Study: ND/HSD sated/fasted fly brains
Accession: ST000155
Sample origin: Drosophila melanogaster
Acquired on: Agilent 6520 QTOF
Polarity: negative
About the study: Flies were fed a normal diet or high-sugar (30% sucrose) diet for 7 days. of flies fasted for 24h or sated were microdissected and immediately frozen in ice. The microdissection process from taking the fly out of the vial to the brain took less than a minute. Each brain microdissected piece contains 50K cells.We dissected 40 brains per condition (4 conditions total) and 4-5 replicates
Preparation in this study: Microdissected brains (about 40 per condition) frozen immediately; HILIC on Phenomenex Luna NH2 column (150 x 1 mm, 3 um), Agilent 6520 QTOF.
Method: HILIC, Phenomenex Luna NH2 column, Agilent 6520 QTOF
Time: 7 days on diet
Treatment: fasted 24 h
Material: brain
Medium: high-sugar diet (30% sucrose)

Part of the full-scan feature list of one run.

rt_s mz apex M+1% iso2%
1199 468.843 1.7e3 43 45
1199 354.852 1.4e3 - -
1199 310.898 1.4e3 - -
1199 486.855 1.3e3 - -
1199 214.930 1.1e3 - -
1199 477.831 8.5e2 - -
1199 376.848 8.4e2 - -
1199 510.801 8.1e2 - -
1199 435.080 7.4e2 - -
1199 230.910 7.1e2 - -
1199 401.166 6.9e2 - -
1199 171.139 6.8e2 - -
1199 528.810 6.4e2 - -
1200 253.923 8.6e2 - -
1200 257.921 7.9e2 - -
1200 173.108 6.5e2 - -
1201 350.849 1.7e3 - -
1201 260.916 1.0e3 - -
1201 370.862 8.2e2 - -
1201 361.072 8.1e2 - -
1201 134.930 7.7e2 - -
1201 176.046 7.5e2 - -
1201 1034.988 6.9e2 - -
1202 292.085 1.4e3 - -
1202 152.931 8.0e2 - -
1203 230.915 7.2e2 - -
1203 304.060 6.3e2 - -
1204 202.975 1.3e3 - -
1204 143.108 8.2e2 - -
1206 236.910 1.0e3 - -
1207 374.857 9.1e2 - -
1207 272.089 8.8e2 - -
1207 216.924 6.5e2 - -
1208 354.043 1.3e3 - -
1208 329.030 9.8e2 - -
1209 314.888 1.2e3 - -
1209 604.067 9.6e2 - -
1209 296.878 7.9e2 - -
1209 285.102 6.9e2 - -
1210 212.909 1.1e3 - -
1210 198.954 9.0e2 - -
1210 292.087 7.6e2 - -
1211 196.925 1.0e3 - -
1211 173.076 7.9e2 - -
1211 332.843 6.3e2 - -
1212 150.935 9.8e2 - -
1212 354.850 8.9e2 - -
1212 143.109 8.4e2 - -
1213 115.076 7.2e2 - -
1214 364.981 7.2e2 - -
1215 416.863 8.9e2 - -
1215 212.912 8.6e2 - -
1216 134.973 9.3e2 - -
1216 435.092 8.3e2 - -
1217 456.828 8.6e2 - -
1217 635.123 7.0e2 - -
1218 248.972 1.6e3 - -
1218 554.120 8.5e2 - -
1218 176.045 8.0e2 - -
1219 176.896 1.7e3 - -
1219 150.939 1.1e3 - -
1220 428.836 1.6e3 37 -
1220 256.896 9.8e2 - -
1220 351.857 9.8e2 - -
1220 671.081 8.8e2 - -
1220 254.959 7.5e2 - -
1220 270.932 6.9e2 - -
1221 116.929 1.7e3 - -
1221 196.909 1.4e3 - -
1221 354.853 1.0e3 - -
1221 272.088 1.0e3 - -
1221 536.809 8.3e2 - -
1221 334.874 7.0e2 - -
1222 195.908 1.5e3 - -
1222 181.014 1.0e3 - -
1222 235.916 8.6e2 - -
1222 260.916 8.6e2 - -
1222 339.894 6.3e2 - -
1223 259.924 8.9e2 - -
1223 174.047 8.9e2 - -
1223 137.026 8.5e2 - -
1225 432.824 8.5e2 - -
1226 214.916 1.2e3 - -
1226 517.850 6.9e2 - -
1227 176.934 1.0e3 - -
1227 270.930 8.0e2 - -
1227 171.137 6.7e2 - -
1229 150.936 1.0e3 - -
1229 254.955 7.7e2 - -
1230 414.869 1.1e3 - -
1231 176.893 6.4e2 - -
1232 500.840 7.5e2 - -
1234 518.846 1.3e3 - -
1234 338.049 7.4e2 - -
1234 675.088 7.2e2 - -
1235 384.031 1.5e3 - -
1235 293.894 1.4e3 - -
1235 473.845 1.3e3 - -
1235 673.957 7.2e2 - -
1236 518.004 1.8e3 - -
1236 595.983 1.4e3 - -
1236 400.004 1.2e3 - -
1236 739.032 7.7e2 - -
1237 385.032 9.6e2 - -
1237 174.044 7.6e2 - -
1237 416.960 7.3e2 - -
1237 337.038 7.1e2 - -
1237 120.038 6.9e2 - -
1237 413.824 6.6e2 - -
1239 212.909 8.9e2 - -
1239 577.818 7.7e2 - -
1240 176.935 1.4e3 - -
1240 329.028 7.6e2 - -
1243 212.912 8.7e2 - -
1243 435.087 6.9e2 - -
1244 611.153 7.5e2 - -
1244 313.892 6.6e2 - -
1245 314.892 9.6e2 - -
1245 458.832 8.6e2 - -
1245 519.845 6.7e2 - -
1247 214.918 1.2e3 - -
1247 494.939 8.5e2 - -
1247 968.008 7.3e2 - -
1248 253.019 7.2e2 - -
1248 171.141 6.6e2 - -
1249 255.232 1.1e3 - -
1249 174.051 8.1e2 - -
1249 285.047 6.5e2 - -
1250 332.109 6.3e2 - -
1252 318.887 1.1e3 - -
1252 314.897 1.0e3 - -
1252 533.808 8.2e2 - -
1252 408.880 7.1e2 - -
1253 233.046 7.8e2 - -
1253 248.971 7.3e2 - -
1254 261.073 8.3e2 - -
1254 181.013 7.6e2 - -
1254 622.817 6.4e2 - -
1255 432.829 1.0e3 - -
1255 150.940 9.2e2 - -
1256 473.847 1.5e3 - -
1256 380.904 1.3e3 - -
1256 311.902 9.3e2 - -
1256 408.871 6.9e2 - -
1257 455.836 8.7e2 - -
1257 235.918 7.9e2 - -
1258 137.025 8.7e2 - -
1258 120.039 6.5e2 - -
1259 152.933 6.9e2 - -
1259 283.264 6.3e2 - -
1261 386.029 8.3e2 - -
1261 370.024 7.5e2 - -
1261 401.994 7.3e2 - -
1262 500.837 1.1e3 - -
1262 401.989 1.1e3 - -
1262 314.891 8.4e2 - -
1262 208.069 8.1e2 - -
1262 176.978 7.6e2 - -
1262 235.913 7.3e2 - -
1262 338.052 7.3e2 - -
1262 640.936 7.0e2 - -
1263 658.947 1.9e3 36 -
1263 384.997 1.7e3 - -
1263 562.958 1.5e3 35 -
1263 598.980 1.4e3 37 -
1263 521.003 7.1e2 - -
1264 407.005 1.5e3 - -
1264 517.853 8.0e2 - -
1264 135.032 7.5e2 - -
1264 520.849 6.9e2 - -
1265 265.039 6.9e2 - -
1265 494.941 6.4e2 - -
1266 413.875 9.1e2 - -
1269 175.952 6.4e2 - -
1270 214.913 1.6e3 - -
1270 416.869 1.1e3 - -
1270 291.082 9.7e2 - -
1270 442.863 8.6e2 - -
1270 168.964 7.5e2 - -
1271 167.025 1.3e3 - -
1271 176.980 1.2e3 - -
1271 439.876 1.0e3 - -
1271 176.045 9.8e2 - -
1271 580.811 8.3e2 52 -
1271 152.930 8.3e2 - -
1271 313.896 7.3e2 - -
1271 408.876 6.7e2 - -
1271 622.817 6.5e2 - -
1272 196.904 1.3e3 - -
1272 150.938 1.2e3 - -
1272 59.015 8.9e2 - -
1272 353.856 8.5e2 - -
1272 612.782 8.5e2 - -
1272 399.861 7.8e2 - -
1273 212.913 1.4e3 - -
1273 354.854 1.1e3 - -
1273 366.890 6.9e2 - -
1274 214.916 1.7e3 - -
1274 477.839 9.0e2 - -
1274 253.015 6.7e2 - -
